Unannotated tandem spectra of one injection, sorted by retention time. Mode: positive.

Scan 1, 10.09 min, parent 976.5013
974.781 7
973.784 6
896.753 8
895.732 6
894.756 6
893.739 5
810.598 10
809.583 45
808.586 100
750.501 12
749.509 38
626.522 9
625.522 21
604.546 6
603.532 8
601.523 10
184.074 8
146.982 22

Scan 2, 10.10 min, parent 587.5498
587.549 100
587.340 5
586.541 6
586.465 6

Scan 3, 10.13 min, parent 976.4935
974.792 8
973.808 8
895.723 7
894.728 7
810.593 10
810.557 8
809.587 49
808.583 100
782.575 6
750.509 21
749.512 31
626.524 9
625.507 19
604.529 6
603.547 21
601.531 12
403.922 6
184.073 6
146.981 27
86.096 8

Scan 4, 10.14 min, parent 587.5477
587.548 100
558.021 9

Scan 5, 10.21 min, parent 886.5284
884.694 9
884.499 18
883.722 16
883.497 47
882.729 8
882.493 21
870.517 6
868.536 5
615.482 6
604.539 12
603.536 29
590.259 6
586.267 7
530.230 5
516.258 6
323.012 5
307.982 9
306.983 29
305.981 100
284.999 12
283.998 45
283.018 17
277.218 7
268.007 19
265.985 9
184.074 6
104.109 9

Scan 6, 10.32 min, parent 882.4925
882.491 45
880.704 9
880.511 4
879.747 6
862.704 4
604.545 5
603.530 6
599.510 5
307.986 7
306.983 15
305.982 100
285.221 3
283.999 14
283.016 3
281.986 5
280.079 3
268.003 4
267.123 3
265.992 7
184.073 9
146.981 4

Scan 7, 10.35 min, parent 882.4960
882.495 52
880.717 9
879.751 5
863.686 4
862.691 3
615.495 3
603.533 13
600.508 5
599.496 4
597.493 5
577.520 4
532.240 4
322.013 3
307.987 4
306.980 22
305.981 100
303.985 6
284.998 4
284.000 26
283.019 7
281.985 5
268.005 8
184.071 4
167.148 4
104.106 9
81.071 4

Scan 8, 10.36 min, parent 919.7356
919.736 100
917.731 10
916.797 5
916.753 4
916.659 2
915.761 3
789.991 4
783.577 2
782.566 5
639.486 4
638.478 8
637.485 10
619.528 3
603.527 4
599.511 3
321.954 2
321.240 2
319.225 5
318.206 4
317.209 13
146.983 3
135.118 3
95.084 3

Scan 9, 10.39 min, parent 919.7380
919.738 100
917.726 13
916.747 3
915.766 4
790.001 3
782.576 7
723.488 2
677.974 2
638.494 3
637.478 9
603.527 2
601.514 2
599.485 2
318.217 4
317.210 14

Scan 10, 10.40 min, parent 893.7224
893.719 100
891.703 11
808.582 3
638.486 4
637.480 4
619.527 3
617.503 6
616.500 4
615.495 17
613.471 3
612.472 4
611.468 8
604.544 3
603.540 8
601.515 4
599.493 5
577.515 8
355.066 3
351.257 4
339.291 3
318.216 3
317.211 12
291.079 2
277.216 11
265.254 3
219.175 5
179.142 9
151.110 3
99.082 2

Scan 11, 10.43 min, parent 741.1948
503.112 5
430.087 7
429.092 14
417.030 7
416.036 15
415.039 29
361.025 5
360.028 14
359.028 55
357.067 6
356.071 10
355.071 25
344.977 17
343.012 6
342.016 5
341.020 27
326.967 12
301.059 17
300.062 27
299.062 100
286.011 5
285.009 8
283.049 9
282.054 11
281.052 57
267.000 6
240.095 6
239.094 25
225.043 22
222.088 5
221.085 22
167.056 25
150.049 5
149.045 39
147.065 18
73.048 6

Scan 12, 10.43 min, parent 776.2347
446.121 5
445.120 9
431.082 6
430.088 12
429.088 17
415.037 7
373.095 8
372.102 12
371.102 36
361.028 8
360.030 7
359.029 29
358.065 5
357.068 21
356.070 34
355.071 100
342.022 6
341.020 17
301.059 9
300.064 11
299.062 42
298.085 5
297.083 10
286.008 5
285.011 18
282.052 5
281.052 17
267.000 8
225.045 14
224.066 6
223.065 33
196.073 6
184.074 34
167.055 9
149.046 9
73.048 5

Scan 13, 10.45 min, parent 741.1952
503.108 6
430.091 5
429.088 14
417.034 7
416.037 13
415.038 31
361.026 10
360.030 15
359.029 50
356.071 9
355.070 27
345.978 5
344.979 17
343.012 5
342.018 7
341.018 27
326.966 9
301.059 14
300.063 23
299.062 100
285.011 9
283.047 7
282.052 14
281.051 55
266.998 6
240.098 6
239.096 25
226.045 5
225.043 22
221.085 16
207.033 6
167.056 28
150.046 6
149.045 37
147.066 20
73.048 9

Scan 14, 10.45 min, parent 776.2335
503.109 4
445.119 8
431.087 5
430.091 9
429.089 29
415.036 7
373.087 7
372.101 15
371.101 33
361.026 6
360.029 11
359.029 36
358.072 4
357.068 20
356.071 36
355.070 100
342.017 5
341.019 12
301.061 8
300.064 12
299.062 41
297.082 10
287.008 5
286.009 5
285.010 23
282.054 5
281.052 19
267.000 9
239.097 4
225.044 11
224.064 7
223.064 37
184.074 16
167.055 5
149.045 11
73.047 7

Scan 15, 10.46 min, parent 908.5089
908.508 51
906.511 2
603.530 3
307.980 4
306.983 15
305.981 100
303.988 6
289.989 2
104.107 2

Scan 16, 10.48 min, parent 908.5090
908.508 43
906.501 3
603.539 4
307.981 4
306.984 14
305.981 100
303.990 5
289.987 2
104.105 2

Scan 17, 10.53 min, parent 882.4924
882.488 49
880.709 14
879.734 10
878.731 6
604.545 7
603.543 5
599.504 6
597.483 9
589.242 5
577.517 5
523.466 7
504.355 6
322.016 7
307.982 5
306.983 21
305.982 100
285.009 5
284.000 25

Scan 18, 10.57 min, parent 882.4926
882.496 46
880.723 5
879.745 12
878.727 8
603.536 13
600.508 6
599.502 5
597.478 8
306.981 19
305.982 100
289.984 4
283.998 12
283.022 6
281.083 5
280.076 8
268.003 8
184.072 4

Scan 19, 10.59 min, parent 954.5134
909.521 3
908.503 10
809.591 6
808.597 8
788.610 5
787.602 18
786.600 33
783.575 5
782.572 5
723.508 3
625.518 3
600.512 3
305.983 16
185.076 8
184.074 100
146.982 5

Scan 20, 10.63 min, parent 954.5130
909.525 4
908.507 10
899.714 4
809.604 4
808.579 14
787.607 20
786.602 28
784.562 4
783.573 4
782.563 4
749.512 6
724.496 4
625.515 6
599.505 4
306.984 3
305.978 6
265.255 3
261.223 3
185.078 9
184.074 100
86.098 3

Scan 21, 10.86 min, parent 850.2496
808.005 7
446.120 6
445.121 14
432.090 3
431.093 6
430.091 7
429.092 19
415.034 3
374.099 3
373.097 9
372.101 12
371.102 26
360.031 10
359.028 24
358.069 5
357.071 17
356.070 34
355.070 100
342.017 4
341.017 7
301.061 3
300.061 5
299.063 25
297.082 7
286.005 3
285.012 16
282.048 5
281.051 13
266.998 8
239.096 4
225.043 7
224.065 5
223.063 20
167.055 3
149.045 7
147.065 2

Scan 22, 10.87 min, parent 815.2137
429.088 7
417.036 10
416.035 11
415.039 22
373.083 4
361.026 8
360.029 7
359.032 18
358.068 5
357.068 29
356.072 39
355.070 100
344.976 8
341.014 10
301.059 11
300.060 14
299.062 63
295.109 4
287.009 4
286.012 6
285.013 29
282.054 9
281.053 18
268.990 7
267.002 13
240.097 12
239.097 38
225.043 18
222.081 4
221.083 17
207.033 6
184.074 12
167.056 24
149.044 30
147.066 13
73.047 11

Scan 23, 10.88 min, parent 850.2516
503.109 5
446.120 6
445.121 11
431.089 8
430.091 12
429.089 27
415.038 5
373.099 7
372.102 13
371.101 37
361.029 5
360.030 9
359.030 24
357.069 23
356.072 35
355.071 100
343.013 4
342.021 4
341.019 14
301.063 6
300.062 7
299.064 29
297.083 9
286.012 5
285.010 15
282.056 4
281.052 13
266.997 6
239.095 4
225.045 10
224.065 4
223.064 25
221.083 3
149.044 6
147.065 3
73.047 3

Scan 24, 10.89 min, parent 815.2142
489.060 4
429.089 11
418.996 5
417.035 4
416.038 8
415.036 16
400.987 4
361.029 4
360.029 6
359.029 19
357.070 16
356.072 38
355.070 100
344.976 8
341.019 10
326.967 5
301.059 5
300.063 15
299.062 44
285.010 20
283.047 4
282.055 4
281.051 25
266.999 10
241.094 4
240.097 7
239.096 31
226.044 5
225.043 17
222.086 4
221.085 24
207.033 4
167.058 11
149.044 18
147.067 7
73.047 7

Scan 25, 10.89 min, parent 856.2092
856.207 100
447.115 5
446.124 5
432.086 4
431.088 14
430.085 4
429.090 9
374.101 7
373.100 14
372.101 13
371.102 10
362.032 5
361.028 14
360.029 12
359.064 9
359.029 14
358.067 17
357.070 38
356.071 24
355.071 38
343.015 7
342.016 5
301.058 13
300.064 8
299.064 14
287.006 6
286.010 5
285.010 8
283.047 7
282.051 5
281.054 6
268.994 4
225.052 4
224.065 9
223.065 15
167.057 5

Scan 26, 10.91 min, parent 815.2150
429.085 3
416.036 5
415.039 16
401.988 4
360.033 4
359.030 19
357.070 20
356.072 28
355.070 100
344.979 7
343.018 4
342.020 6
341.018 8
326.968 4
301.060 7
300.063 14
299.061 51
295.103 4
286.011 4
285.011 25
283.049 4
282.048 4
281.051 26
266.997 4
240.096 5
239.096 36
226.044 5
225.043 20
222.086 6
221.085 21
207.035 8
184.073 6
167.055 12
149.045 20
147.066 9
73.048 6

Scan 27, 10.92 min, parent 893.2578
615.498 8
503.109 6
446.123 4
445.118 4
431.082 5
430.084 11
429.089 25
416.035 4
415.038 6
373.090 7
372.102 12
371.101 16
361.029 9
360.030 9
359.026 22
358.071 6
357.069 25
356.072 45
355.070 100
341.018 11
317.211 5
301.064 3
300.064 5
299.064 21
297.088 5
285.009 6
281.051 15
266.997 6
239.093 6
225.043 7
223.063 17
221.083 10
167.055 4
149.045 9
91.058 5
73.048 4

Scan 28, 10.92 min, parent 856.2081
856.211 100
600.513 8
599.494 12
447.115 17
433.083 8
431.080 14
430.085 12
375.101 8
374.095 20
373.096 21
372.097 21
361.023 9
360.032 10
359.031 32
358.073 25
357.069 48
356.073 52
355.071 59
343.020 11
301.057 17
300.070 10
299.065 16
298.087 9
285.013 23
283.054 9
281.052 13
226.056 8
225.054 25
224.064 11
223.063 31
195.099 12
149.051 8

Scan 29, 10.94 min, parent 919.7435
919.738 100
917.725 12
916.778 12
789.995 15
677.979 13
637.486 12

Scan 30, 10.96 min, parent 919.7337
919.735 100
917.729 12
789.992 8
677.965 9
619.536 10
317.211 15

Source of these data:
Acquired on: maXis
Preparation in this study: C18 reversed-phase UHPLC, Bruker maXis Impact QTOF, positive polarity LC-MS/MS; SEED and FoodOmics gradients.
Sample: material: glyphosate; dose: 0.05 mg/mL; run type: standard
Dataset: glyphosate commercial standard
Keywords: glyphosate, herbicide
Accession: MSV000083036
